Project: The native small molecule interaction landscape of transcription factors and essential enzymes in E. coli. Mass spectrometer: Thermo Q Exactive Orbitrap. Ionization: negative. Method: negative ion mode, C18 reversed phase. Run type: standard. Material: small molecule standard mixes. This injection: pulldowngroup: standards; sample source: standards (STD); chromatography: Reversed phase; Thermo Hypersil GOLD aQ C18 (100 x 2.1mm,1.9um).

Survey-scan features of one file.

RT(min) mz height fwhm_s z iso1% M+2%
0.37 232.879 5.6e3 6 - - -
0.37 177.844 5.2e3 12 - - -
0.37 159.102 4.4e3 15 - - -
0.37 186.914 4.1e3 13 - - -
0.39 338.902 1.1e4 6 - - -
0.39 444.819 5.1e3 7 - - -
0.41 174.991 1.8e4 6 - - -
0.41 300.895 5.6e3 17 - - -
0.43 217.002 6.3e4 9 - - -
0.43 288.987 2.0e4 5 - - -
0.44 277.144 5.3e4 4 - - -
0.44 418.945 2.9e4 6 - - -
0.46 278.908 4.9e4 12 - - -
0.46 346.960 2.7e4 8 - - -
0.46 588.812 2.6e4 4 - - -
0.46 528.801 2.6e4 5 - - -
0.46 664.777 2.4e4 7 - - -
0.46 394.891 2.4e4 5 - - -
0.48 452.844 7.6e4 13 - - -
0.48 636.781 5.3e4 9 1 42 -
0.48 318.929 4.5e4 19 - - -
0.48 648.796 2.5e4 5 - - -
0.48 553.830 2.3e4 7 - - -
0.48 409.876 2.1e4 7 - - -
0.48 246.967 1.9e4 3 - - -
0.48 457.818 1.8e4 5 - - -
0.48 448.887 1.7e4 4 - - -
0.50 668.788 6.8e4 8 - - -
0.50 352.857 6.1e4 16 - - -
0.50 322.886 5.9e4 18 - - -
0.50 453.841 5.7e4 13 - - -
0.50 222.898 5.1e4 21 - - -
0.50 668.731 4.9e4 13 - - -
0.50 356.904 4.7e4 14 - - -
0.50 570.774 4.4e4 14 - - -
0.50 468.851 4.1e4 14 - - -
0.50 532.873 4.0e4 13 - - -
0.50 678.809 3.9e4 8 - - -
0.50 180.861 3.4e4 16 - - -
0.50 452.875 3.4e4 14 - - -
0.50 169.437 3.4e4 17 - - -
0.50 626.804 2.9e4 14 - - -
0.50 378.950 2.9e4 4 - - -
0.50 606.816 2.7e4 4 - - -
0.50 178.864 2.6e4 10 - - -
0.50 402.855 2.6e4 13 - - -
0.50 272.899 2.6e4 19 - - -
0.50 684.760 2.3e4 8 - - -
0.50 449.848 2.1e4 8 - - -
0.50 798.744 1.9e4 5 - - -
0.51 652.807 6.5e4 11 - - -
0.51 454.838 4.3e4 15 - - -
0.51 268.991 4.0e4 7 - - -
0.51 824.745 3.7e4 8 - - -
0.51 546.830 3.7e4 13 - - -
0.51 754.765 3.2e4 8 - - -
0.51 666.788 2.8e4 14 - - -
0.51 280.904 2.7e4 15 - - -
0.51 808.767 2.7e4 6 - - -
0.51 312.904 2.6e4 14 - - -
0.51 616.749 2.4e4 11 - - -
0.51 646.784 2.4e4 7 - - -
0.53 552.828 7.6e4 15 - - -
0.53 640.781 6.9e4 13 - - -
0.53 682.765 5.9e4 8 - - -
0.53 338.930 5.8e4 12 - - -
0.53 386.895 4.7e4 14 - - -
0.53 586.801 4.6e4 9 - - -
0.53 319.888 4.4e4 18 - - -
0.53 628.783 4.4e4 14 - - -
0.53 652.757 4.4e4 13 - - -
0.53 650.816 4.2e4 13 - - -
0.53 614.807 3.4e4 7 - - -
0.53 610.825 3.3e4 13 - - -
0.53 684.788 2.9e4 4 - - -
0.53 462.895 2.9e4 8 - - -
0.53 279.894 2.9e4 10 - - -
0.53 534.820 2.7e4 13 - - -
0.53 574.768 2.7e4 11 - - -
0.53 244.963 2.6e4 8 - - -
0.53 154.973 2.6e4 6 - - -
0.53 458.815 2.3e4 13 - - -
0.53 469.814 2.3e4 12 - - -
0.55 450.879 7.8e4 12 - - -
0.55 306.909 7.7e4 17 - - -
0.55 440.815 7.3e4 17 - - -
0.55 474.856 7.0e4 11 - - -
0.55 584.779 6.9e4 14 - - -
0.55 318.891 6.3e4 17 - - -
0.55 580.801 6.1e4 14 - - -
0.55 436.865 5.7e4 15 1 41 -
0.55 570.802 5.7e4 13 - - -
0.55 398.910 5.0e4 12 - - -
0.55 424.867 4.9e4 16 - - -
0.55 188.932 4.5e4 26 - - -
0.55 270.941 4.5e4 9 - - -
0.55 182.966 4.4e4 16 - - -
0.55 430.847 4.2e4 15 - - -
0.55 292.929 4.1e4 17 - - -
0.55 281.944 3.9e4 15 - - -
0.55 326.830 3.8e4 13 - - -
0.55 572.798 3.8e4 11 - - -
0.55 400.869 3.8e4 9 - - -
0.55 332.938 3.8e4 14 - - -
0.55 538.852 3.7e4 10 - - -
0.55 712.784 3.5e4 9 - - -
0.55 324.880 3.0e4 17 - - -
0.55 472.815 3.0e4 8 - - -
0.55 602.774 3.0e4 15 - - -
0.55 612.785 2.7e4 12 - - -
0.55 455.821 2.5e4 17 - - -
0.55 638.780 2.3e4 12 - - -
0.55 616.839 2.2e4 6 - - -
0.55 333.940 2.1e4 8 - - -
0.56 410.884 5.6e4 9 - - -
0.56 370.836 5.6e4 15 - - -
0.56 344.896 5.4e4 14 - - -
0.56 312.854 5.1e4 17 - - -
0.56 226.946 4.9e4 17 - - -
0.56 566.847 4.6e4 10 - - -
0.56 294.879 4.6e4 4 - - -
0.56 514.799 4.4e4 12 - - -
0.56 612.807 3.6e4 9 - - -
0.56 396.920 3.4e4 12 - - -
0.56 576.804 3.4e4 13 - - -
0.56 314.921 3.2e4 14 - - -
0.56 430.870 3.2e4 11 - - -
0.56 372.875 3.2e4 14 - - -
0.56 700.759 3.1e4 5 - - -
0.56 556.824 3.1e4 7 - - -
0.56 498.841 3.0e4 9 - - -
0.56 406.893 2.9e4 12 - - -
0.56 442.813 2.8e4 13 - - -
0.56 558.778 2.8e4 13 - - -
0.56 262.929 2.7e4 38 - - -
0.56 610.748 2.6e4 10 - - -
0.56 728.758 2.5e4 6 - - -
0.56 197.889 2.5e4 26 - - -
0.56 670.728 2.5e4 9 - - -
0.56 224.977 2.5e4 11 - - -
0.56 444.878 2.2e4 7 - - -
0.56 240.922 2.1e4 28 - - -
0.56 305.910 1.8e4 8 - - -
0.58 376.909 7.7e4 15 - - -
0.58 276.913 7.2e4 14 - - -
0.58 542.794 6.8e4 14 - - -
0.58 484.824 6.7e4 16 - - -
0.58 456.887 6.6e4 10 - - -
0.58 598.796 6.5e4 9 - - -
0.58 502.849 6.4e4 6 - - -
0.58 168.948 6.1e4 25 - - -
0.58 530.843 5.7e4 11 - - -
0.58 474.840 5.5e4 13 - - -
0.58 472.872 5.2e4 14 - - -
0.58 212.957 4.1e4 27 - - -
0.58 512.821 4.1e4 12 - - -
0.58 352.937 3.8e4 11 - - -
0.58 506.798 3.8e4 14 - - -
0.58 644.757 3.6e4 13 - - -
0.58 330.908 3.6e4 21 - - -
0.58 498.822 3.5e4 8 - - -
0.58 256.938 3.5e4 22 - - -
0.58 316.801 3.4e4 15 - - -
0.58 594.774 3.2e4 7 - - -
0.58 500.795 3.2e4 11 - - -
0.58 464.819 3.0e4 13 - - -
0.58 175.016 2.9e4 19 - - -
0.58 326.939 2.9e4 8 - - -
0.58 468.839 2.9e4 10 - - -
0.58 270.912 2.8e4 32 - - -
0.58 336.859 2.8e4 11 - - -
0.58 572.827 2.4e4 4 - - -
0.58 636.829 2.4e4 9 - - -
0.58 392.816 2.2e4 15 - - -
0.58 476.849 2.2e4 6 - - -
0.58 432.843 2.1e4 4 - - -
0.60 207.930 7.6e4 28 - - -
0.60 428.893 6.5e4 12 - - -
0.60 498.872 6.0e4 9 - - -
0.60 176.951 6.0e4 30 - - -
0.60 412.850 5.6e4 10 - - -
0.60 510.845 5.5e4 12 - - -
0.60 354.935 5.4e4 13 - - -
0.60 366.888 5.3e4 14 - - -
0.60 296.935 4.9e4 17 - - -
0.60 211.948 4.6e4 30 - - -
0.60 198.940 4.4e4 19 - - -
0.60 396.908 4.3e4 10 - - -
0.60 578.797 4.2e4 10 - - -
0.60 384.887 3.9e4 10 - - -
0.60 330.923 3.7e4 17 - - -
0.60 242.916 3.7e4 29 - - -
0.60 408.861 3.2e4 11 - - -
0.60 421.841 3.2e4 13 - - -
0.60 394.920 3.1e4 16 - - -
0.60 330.892 2.9e4 10 - - -
0.60 274.889 2.7e4 6 - - -
0.60 642.780 2.6e4 15 - - -
0.60 346.880 2.4e4 9 - - -
0.60 362.894 2.3e4 13 - - -
